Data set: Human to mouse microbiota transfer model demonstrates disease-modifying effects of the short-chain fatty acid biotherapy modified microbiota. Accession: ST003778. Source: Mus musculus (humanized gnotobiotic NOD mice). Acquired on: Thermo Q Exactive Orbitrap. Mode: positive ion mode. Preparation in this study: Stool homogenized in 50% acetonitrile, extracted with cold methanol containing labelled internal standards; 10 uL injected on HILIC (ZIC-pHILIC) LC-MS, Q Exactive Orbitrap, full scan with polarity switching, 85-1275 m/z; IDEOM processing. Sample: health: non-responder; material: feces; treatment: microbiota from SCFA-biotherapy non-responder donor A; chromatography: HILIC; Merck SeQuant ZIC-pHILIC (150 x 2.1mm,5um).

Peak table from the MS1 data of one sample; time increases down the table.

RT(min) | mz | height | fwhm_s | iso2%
27.65 | 340.2167 | 2.8e6 | 15 | -
27.66 | 331.7557 | 1.5e6 | 20 | -
27.68 | 180.1024 | 1.4e6 | 23 | -
27.69 | 225.1966 | 2.8e6 | 20 | -
27.75 | 227.6774 | 2.7e6 | 40 | -
27.83 | 198.0048 | 1.3e6 | 14 | -
28.21 | 340.1916 | 1.3e6 | 6 | -
28.29 | 340.2942 | 1.4e6 | 21 | -
28.34 | 701.4943 | 2.7e6 | 36 | -
28.37 | 331.2544 | 2.9e6 | 92 | -
28.38 | 112.0871 | 1.4e6 | 88 | -
28.40 | 340.1909 | 1.8e6 | 12 | -
28.43 | 702.4959 | 1.3e6 | 30 | -
28.43 | 340.3157 | 1.2e6 | 28 | -
28.49 | 351.2506 | 4.3e6 | 47 | -
28.51 | 122.0966 | 1.1e6 | 87 | -
28.55 | 340.3330 | 1.1e6 | 10 | -
29.27 | 151.0328 | 1.6e6 | 23 | 5
